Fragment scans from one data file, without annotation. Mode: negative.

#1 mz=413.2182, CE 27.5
59.0125, 100; 71.0125, 8; 73.0282, 2
85.0282, 4; 101.0232, 6; 113.0232, 3
161.0446, 3; 353.1971, 2; 371.2071, 9

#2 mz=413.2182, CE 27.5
59.0125, 100; 71.0125, 4; 85.0282, 2
101.0232, 2; 371.2074, 3

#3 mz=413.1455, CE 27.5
55.0176, 3; 59.0125, 14; 69.0332, 100
71.0125, 4; 72.9917, 3; 85.0283, 2
95.0127, 2; 97.0282, 20; 99.0075, 24
141.0182, 6; 183.1384, 3; 185.0084, 65
203.0191, 5; 227.1281, 3; 413.1439, 4

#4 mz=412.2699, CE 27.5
59.0125, 100; 86.0235, 3; 109.0646, 3
154.0136, 9; 238.1811, 2; 266.1768, 4
334.2383, 13

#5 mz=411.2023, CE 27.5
59.0125, 100; 69.0332, 7; 71.0125, 23
73.0281, 21; 83.0124, 7; 85.0283, 5
87.0074, 2; 89.0233, 8; 97.0282, 2
101.0231, 21; 109.0283, 3; 113.0232, 10
119.0339, 3; 137.0964, 8; 152.0106, 4
161.0444, 3; 185.0085, 4; 331.0817, 3

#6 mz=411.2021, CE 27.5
59.0125, 100; 69.0333, 2; 71.0125, 24
73.0282, 19; 83.0125, 5; 85.0283, 5
89.0231, 6; 101.0232, 17; 111.0076, 3
113.0233, 8; 137.0961, 5; 143.0338, 4
161.0441, 3

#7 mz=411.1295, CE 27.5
59.0125, 4; 71.0125, 3; 85.0281, 3
95.0125, 2; 108.0205, 63; 109.0286, 15
113.0597, 8; 152.0105, 100; 153.0185, 10
297.0617, 4; 315.0723, 7; 411.1293, 67

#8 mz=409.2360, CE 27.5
78.9577, 70; 96.9684, 6; 152.9948, 100
171.0055, 3; 409.2357, 15

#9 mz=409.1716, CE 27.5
59.0125, 100; 69.0332, 10; 71.0125, 3
97.0284, 2; 99.0076, 3; 185.0083, 4
191.0552, 3

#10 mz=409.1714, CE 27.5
57.0332, 100; 59.0125, 96; 69.0332, 17
71.0125, 32; 73.0282, 11; 83.0126, 4
85.0281, 15; 89.0231, 6; 99.0074, 12
99.0439, 76; 101.0232, 48; 113.0232, 13
125.0233, 38; 161.0448, 16; 185.0081, 8
265.1290, 60; 307.1389, 10; 409.1736, 9

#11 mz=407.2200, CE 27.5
59.0125, 4; 78.9577, 100; 96.9684, 10
150.9792, 2; 152.9949, 91; 171.0055, 71

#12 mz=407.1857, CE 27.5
59.0125, 4; 78.9577, 20; 134.0365, 2
135.0441, 100; 136.0473, 4; 145.0651, 2
152.9948, 16; 159.0807, 2; 171.0054, 11
271.1335, 4; 289.1444, 27; 407.1859, 31

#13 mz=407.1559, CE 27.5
57.0331, 3; 59.0125, 40; 71.0125, 14
72.9919, 5; 75.0074, 17; 85.0282, 17
87.0076, 7; 89.0231, 5; 95.0125, 6
99.0076, 8; 113.0232, 21; 117.0181, 3
157.0860, 55; 231.0501, 3; 249.0613, 23
267.0724, 10; 313.0827, 3; 407.1555, 100

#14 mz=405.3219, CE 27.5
59.0125, 100; 345.3013, 5

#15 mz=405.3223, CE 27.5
59.0125, 100; 91.0178, 2; 135.0079, 2
243.0658, 7; 345.3008, 3

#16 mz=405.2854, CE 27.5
59.0125, 100; 271.2280, 3

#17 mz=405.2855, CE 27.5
59.0125, 100

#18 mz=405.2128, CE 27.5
59.0125, 100

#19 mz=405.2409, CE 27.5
50.9212, 8; 59.0125, 100; 75.0076, 11
78.9583, 9; 96.9584, 10; 135.0081, 20
180.9340, 10; 209.1180, 24; 231.7378, 13

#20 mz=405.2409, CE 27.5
50.9212, 8; 59.0125, 100; 75.0076, 11
78.9583, 9; 96.9584, 10; 135.0081, 20
180.9340, 10; 209.1180, 24; 231.7378, 13

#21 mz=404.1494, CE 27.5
58.0284, 14; 74.0234, 29; 86.0234, 11
87.0552, 8; 99.0552, 26; 128.0342, 67
143.0452, 100; 146.0449, 10; 153.0662, 7
160.0066, 24; 177.0331, 8; 179.0453, 16
198.0690, 10; 210.0879, 16; 254.0780, 24
272.0887, 35; 288.0654, 12; 306.0763, 90

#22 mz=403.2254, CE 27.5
59.0125, 100; 59.0633, 15; 61.0523, 14
61.9869, 56; 91.8643, 13; 96.9583, 18
126.8800, 55; 148.9086, 16; 216.9517, 14
230.2224, 15; 254.9339, 17; 323.6588, 16
344.1810, 14

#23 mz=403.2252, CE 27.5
59.0125, 100; 61.9868, 48; 68.9034, 20
71.0122, 20; 289.0119, 26; 303.0270, 50
343.1120, 19

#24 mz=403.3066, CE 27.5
59.0125, 100; 130.0864, 2; 343.2854, 4

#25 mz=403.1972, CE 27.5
59.0125, 100

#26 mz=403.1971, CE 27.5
59.0125, 32; 69.0333, 3; 71.0125, 17
71.0489, 2; 72.9918, 2; 73.0280, 2
83.0125, 2; 85.0282, 5; 89.0231, 12
95.0123, 2; 101.0232, 10; 113.0233, 6
119.0338, 6; 179.1067, 2; 179.1430, 2
223.0978, 8; 223.1331, 14; 403.1970, 100

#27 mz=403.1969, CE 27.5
58.0046, 1; 59.0125, 32; 69.0333, 1
71.0125, 17; 71.0489, 2; 83.0125, 2
85.0282, 5; 89.0231, 12; 95.0125, 1
101.0232, 11; 113.0233, 5; 119.0338, 4
123.0805, 3; 163.1120, 2; 179.1434, 3
223.1334, 20; 241.1438, 2; 403.1970, 100

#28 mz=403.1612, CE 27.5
59.0125, 37; 71.0125, 23; 72.9918, 19
75.0074, 36; 85.0282, 25; 89.0231, 11
101.0234, 13; 109.0282, 12; 115.0026, 20
135.0288, 11; 171.1018, 27; 175.0241, 20
195.1378, 21; 197.1174, 39; 239.1286, 24
283.1183, 43; 285.1342, 100; 343.1411, 12

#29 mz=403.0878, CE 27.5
59.0123, 7; 72.9918, 34; 85.0281, 14
87.0076, 10; 93.0333, 51; 109.0281, 6
111.0440, 10; 121.0282, 5; 136.0150, 5
137.0233, 57; 139.0388, 8; 149.0233, 11
167.0341, 7; 173.0446, 45; 191.0553, 100
192.0582, 5; 193.0136, 8; 247.0450, 15

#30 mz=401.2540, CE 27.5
59.0125, 100; 121.0284, 24; 313.0722, 6
327.2165, 2; 341.1081, 3; 357.0625, 2

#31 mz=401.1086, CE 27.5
69.9189, 21; 85.0282, 55; 87.0075, 52
111.0078, 14; 123.0444, 9; 129.0181, 18
164.0466, 13; 179.0343, 12; 179.0703, 44
191.0547, 9; 193.0492, 11; 194.0571, 12
205.0344, 22; 209.0812, 21; 223.0453, 28
265.0715, 100; 325.0929, 24; 401.1085, 94

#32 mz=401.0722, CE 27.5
57.0332, 16; 59.0124, 7; 71.0125, 8
83.0124, 7; 85.0282, 100; 101.0231, 6
108.0205, 6; 111.0076, 23; 123.0442, 17
129.0182, 48; 133.0283, 11; 137.0238, 4
152.0105, 5; 161.0442, 4; 195.0291, 14
205.0345, 52; 223.0453, 69; 357.0822, 7

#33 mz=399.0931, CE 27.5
55.0176, 4; 57.0332, 17; 69.9455, 2
71.0125, 7; 73.0281, 2; 83.0125, 10
84.0205, 3; 85.0282, 100; 101.0232, 5
111.0076, 29; 129.0182, 43; 134.0364, 12
161.0446, 3; 191.0551, 3; 193.0498, 8
205.0347, 25; 223.0453, 21

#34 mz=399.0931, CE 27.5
55.0176, 4; 57.0332, 19; 59.0124, 2
71.0125, 5; 73.0281, 3; 83.0125, 9
84.0204, 2; 85.0282, 100; 86.0316, 2
101.0230, 5; 111.0076, 26; 129.0183, 39
134.0364, 11; 161.0444, 3; 193.0496, 8
205.0346, 21; 223.0454, 17

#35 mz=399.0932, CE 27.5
57.0332, 19; 59.0125, 18; 71.0125, 27
72.9918, 8; 75.0075, 18; 83.0125, 11
85.0282, 95; 87.0075, 16; 101.0232, 13
105.0181, 13; 111.0076, 38; 113.0232, 7
129.0182, 34; 134.0363, 10; 135.0289, 8
191.0553, 7; 205.0347, 38; 223.0453, 100

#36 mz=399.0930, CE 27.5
57.0332, 17; 59.0124, 7; 71.0125, 10
73.0282, 3; 75.0074, 3; 83.0125, 10
84.0202, 4; 85.0282, 100; 101.0232, 8
111.0076, 32; 129.0183, 40; 134.0364, 12
161.0441, 4; 191.0547, 5; 193.0496, 11
205.0344, 25; 223.0451, 21; 225.0759, 4

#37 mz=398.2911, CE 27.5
59.0125, 100; 320.2598, 3; 338.2696, 6

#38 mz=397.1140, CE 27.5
93.0332, 4; 111.0439, 3; 121.0284, 10
147.0440, 6; 149.0235, 60; 150.0269, 3
155.0337, 3; 164.0470, 41; 165.0502, 2
173.0443, 5; 179.0706, 3; 191.0557, 7
223.0606, 100; 224.0638, 6; 397.1133, 6

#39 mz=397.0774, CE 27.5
59.0124, 2; 65.0383, 3; 68.9969, 3
91.0176, 6; 99.0075, 4; 109.0283, 31
135.0076, 27; 153.0183, 100; 154.0217, 4
297.0612, 19

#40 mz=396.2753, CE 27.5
59.0125, 100; 61.9871, 2; 299.1733, 3
336.2536, 5

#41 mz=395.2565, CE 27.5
57.0331, 11; 59.0125, 71; 71.0125, 29
75.0073, 15; 85.0279, 22; 87.0077, 14
96.9586, 16; 99.0076, 13; 113.0232, 21
113.0595, 16; 115.0386, 12; 136.8276, 13
137.0235, 100; 165.1276, 23; 183.1383, 28
190.9666, 17; 196.9342, 11; 238.0942, 14

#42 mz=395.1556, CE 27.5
59.0125, 16; 71.0125, 15; 72.9917, 3
73.0281, 2; 75.0074, 11; 85.0282, 15
87.0074, 5; 89.0232, 4; 95.0127, 4
99.0074, 7; 99.0803, 28; 113.0232, 16
145.0860, 65; 175.0240, 3; 231.0511, 4
249.0612, 100; 250.0650, 4; 395.1555, 44

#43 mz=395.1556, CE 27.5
57.0332, 100; 59.0125, 95; 71.0125, 27
73.0282, 9; 83.0125, 4; 85.0282, 13
89.0230, 6; 99.0074, 4; 99.0439, 72
101.0231, 42; 113.0231, 14; 125.0232, 30
151.0388, 7; 161.0446, 20; 233.1026, 4
251.1132, 52; 293.1230, 10; 395.1535, 5

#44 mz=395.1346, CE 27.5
59.0125, 4; 69.0333, 35; 95.0127, 2
97.0283, 36; 99.0077, 8; 141.0184, 2
165.1276, 20; 183.1384, 65; 184.1418, 4
185.0083, 7; 227.1285, 100; 228.1320, 6
395.1385, 4

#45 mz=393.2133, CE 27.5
59.0126, 100

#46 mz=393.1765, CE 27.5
58.0046, 5; 59.0125, 100; 71.0125, 57
72.9919, 5; 73.0281, 24; 85.0282, 14
89.0231, 67; 95.0125, 5; 99.0076, 67
101.0232, 27; 113.0232, 35; 119.0338, 21
131.0338, 9; 149.0446, 27; 161.0445, 17
179.0554, 9; 191.0552, 29; 393.1761, 38

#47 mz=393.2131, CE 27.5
59.0125, 100; 135.0441, 3; 177.0181, 4

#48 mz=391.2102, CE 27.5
59.0125, 55; 111.0804, 38; 151.1120, 7
165.1276, 5; 169.1229, 7; 197.1177, 100
198.1212, 6; 211.1339, 8; 217.0025, 22
219.0998, 80; 233.1157, 42; 251.1141, 15
291.1971, 19; 293.1245, 21; 309.2071, 77
310.2112, 8; 331.1892, 35; 375.1779, 6

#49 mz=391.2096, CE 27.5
59.0125, 49; 111.0803, 22; 147.1166, 5
165.1272, 8; 169.1225, 7; 197.1176, 67
215.1044, 8; 217.0021, 14; 219.0997, 6
233.1155, 100; 234.1181, 5; 251.1133, 9
291.1962, 12; 293.1245, 19; 309.2072, 43
310.2102, 5; 331.1871, 6; 391.2068, 6

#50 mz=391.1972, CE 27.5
59.0125, 100; 71.0124, 2; 223.1330, 4

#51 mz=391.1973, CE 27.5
59.0125, 100; 71.0125, 4; 89.0232, 6
101.0231, 3; 119.0339, 3

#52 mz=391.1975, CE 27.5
59.0125, 100

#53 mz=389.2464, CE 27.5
59.0126, 60; 69.9407, 100; 71.0126, 27
156.0409, 18

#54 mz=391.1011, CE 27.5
59.0125, 41; 71.0126, 32; 72.9918, 22
75.0075, 25; 87.0075, 100; 89.0231, 30
99.0075, 29; 101.0233, 23; 113.0235, 21
115.0025, 18; 117.0183, 22; 127.0027, 22
129.0182, 19; 157.0132, 25; 159.0294, 18
175.0241, 32; 177.0400, 21; 355.1272, 20

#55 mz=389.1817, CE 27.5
59.0125, 25; 71.0125, 19; 85.0282, 12
89.0232, 9; 95.0127, 5; 101.0232, 13
113.0232, 27; 161.0448, 5; 165.1276, 29
183.1382, 69; 197.1540, 10; 207.1389, 9
209.1175, 7; 225.1495, 8; 227.1283, 100
228.1314, 7; 251.1287, 14; 269.1392, 13

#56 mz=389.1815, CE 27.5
59.0125, 100; 69.0333, 2; 71.0125, 51
73.0281, 55; 83.0125, 15; 85.0282, 9
89.0231, 17; 101.0232, 51; 113.0232, 18
119.0338, 9; 125.0236, 2; 131.0338, 5
143.0339, 4; 149.0446, 3; 161.0444, 9
167.1066, 13; 223.0970, 3; 347.2445, 2

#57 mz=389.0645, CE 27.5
59.0125, 3; 93.0334, 3; 107.0491, 5
111.0441, 3; 134.0359, 3; 135.0441, 100
136.0476, 4; 155.0343, 2; 173.0447, 10
179.0341, 29; 191.0553, 19; 353.0872, 25
389.0629, 4

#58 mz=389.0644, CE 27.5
59.0125, 69; 67.0178, 4; 71.0125, 30
85.0282, 17; 87.0073, 6; 89.0231, 21
93.0333, 27; 101.0230, 19; 111.0439, 5
113.0231, 10; 119.0338, 10; 135.0441, 41
173.0447, 89; 179.0344, 11; 191.0553, 100
209.1180, 8; 313.1185, 7; 353.0875, 45

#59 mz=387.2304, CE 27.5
59.0125, 100; 71.0124, 37; 73.0283, 13
83.0122, 9; 85.0281, 22; 89.0231, 42
101.0231, 46; 113.0231, 23; 119.0338, 29
129.9642, 9; 161.0444, 15; 229.2379, 9
384.2912, 9

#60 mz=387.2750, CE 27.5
59.0125, 100; 71.0124, 23; 89.0235, 18
101.0229, 16; 113.0233, 12; 119.0333, 10
225.1524, 7; 333.0498, 9; 372.7286, 7

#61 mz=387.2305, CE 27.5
59.0125, 100; 71.0124, 69; 72.9917, 8
73.0284, 8; 85.0282, 25; 89.0231, 67
101.0232, 39; 113.0232, 34; 119.0340, 32
138.8383, 7; 161.0447, 9; 179.0552, 9
225.1485, 10; 283.7639, 8; 326.2845, 7

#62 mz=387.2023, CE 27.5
55.0176, 4; 57.0332, 5; 58.0046, 4
59.0125, 93; 71.0125, 60; 72.9918, 4
73.0281, 9; 83.0125, 7; 85.0282, 21
87.0075, 4; 89.0231, 42; 95.0127, 5
101.0232, 39; 113.0233, 21; 119.0339, 17
161.0445, 5; 225.1490, 18; 387.2022, 100

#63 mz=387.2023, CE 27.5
57.0332, 2; 59.0125, 100; 69.0333, 2
70.0694, 2; 71.0125, 19; 73.0282, 6
83.0126, 3; 85.0282, 8; 89.0230, 7
99.0077, 2; 101.0231, 16; 113.0232, 8
119.0337, 3; 161.0445, 6; 165.1277, 5
225.1497, 2; 345.1913, 18; 387.1995, 7

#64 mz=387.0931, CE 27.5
59.0125, 4; 71.0125, 4; 75.0074, 2
85.0282, 3; 93.0333, 47; 113.0232, 3
137.0234, 100; 138.0266, 3; 249.0612, 16
387.0927, 4

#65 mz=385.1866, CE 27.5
58.0047, 5; 59.0125, 100; 71.0125, 79
72.9918, 6; 73.0282, 6; 85.0282, 17
89.0231, 95; 95.0125, 5; 101.0232, 48
113.0232, 34; 119.0338, 43; 131.0340, 5
143.0339, 7; 153.0911, 16; 161.0446, 9
179.0552, 13; 205.1226, 17; 385.1864, 13

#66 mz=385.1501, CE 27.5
59.0125, 100; 69.0333, 2; 71.0125, 3
85.0283, 2; 101.0233, 2; 223.0465, 2

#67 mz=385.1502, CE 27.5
59.0125, 100; 69.0333, 3; 71.0124, 3
85.0283, 3; 89.0233, 2; 101.0234, 2
153.0186, 2; 185.0087, 2; 223.0459, 3

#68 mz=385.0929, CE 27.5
59.0125, 9; 69.0332, 10; 71.0126, 5
85.0282, 5; 97.0282, 4; 99.0074, 4
109.0281, 3; 125.0233, 7; 137.0234, 16
150.0317, 4; 165.0182, 13; 185.0084, 6
223.0444, 6; 299.0563, 6; 309.0401, 23
327.0511, 9; 367.0810, 7; 385.0918, 100

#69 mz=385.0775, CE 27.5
57.0332, 7; 59.0125, 3; 71.0124, 4
75.0076, 2; 83.0125, 5; 85.0282, 46
101.0233, 6; 111.0076, 23; 129.0183, 13
135.0443, 2; 147.0290, 4; 187.0240, 2
205.0346, 25; 223.0454, 100; 224.0487, 5

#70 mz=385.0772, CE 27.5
55.0175, 3; 57.0332, 12; 59.0124, 6
71.0125, 7; 72.9917, 2; 75.0073, 4
83.0125, 8; 85.0282, 59; 87.0074, 4
101.0231, 8; 111.0076, 32; 129.0181, 19
135.0440, 4; 147.0290, 4; 191.0547, 5
205.0347, 27; 223.0452, 100; 224.0483, 4

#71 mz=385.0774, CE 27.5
55.0175, 4; 57.0332, 12; 59.0124, 6
71.0126, 7; 75.0075, 3; 83.0126, 5
85.0282, 70; 87.0073, 3; 101.0233, 9
111.0076, 33; 129.0184, 22; 135.0443, 4
147.0291, 5; 161.0449, 2; 187.0242, 2
205.0346, 31; 223.0454, 100; 224.0486, 3

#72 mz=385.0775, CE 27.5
57.0332, 6; 59.0125, 3; 71.0125, 5
83.0124, 3; 85.0282, 34; 101.0232, 4
111.0076, 15; 129.0183, 18; 147.0289, 2
149.0234, 2; 174.0160, 7; 205.0344, 20
223.0450, 100; 224.0479, 3; 247.0604, 3

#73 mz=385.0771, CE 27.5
55.0175, 4; 57.0332, 19; 59.0124, 8
71.0125, 12; 72.9917, 5; 73.0281, 4
75.0073, 6; 83.0125, 10; 84.0203, 4
85.0282, 100; 87.0076, 4; 101.0233, 12
111.0075, 38; 129.0182, 25; 135.0441, 5
147.0287, 5; 205.0347, 30; 223.0453, 82

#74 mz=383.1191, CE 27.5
59.0124, 11; 71.0125, 30; 72.9922, 2
75.0074, 9; 85.0281, 11; 87.0075, 14
89.0231, 11; 95.0125, 2; 99.0075, 3
113.0231, 12; 133.0495, 100; 134.0529, 3
191.0555, 3; 249.0611, 84; 250.0647, 5
267.0721, 4; 383.1190, 42

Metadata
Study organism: Wisteria sinensis
Acquired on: Q Exactive
Data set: Reference metabolome of Wisteria sinensis, several tissues, redundant spectra removed
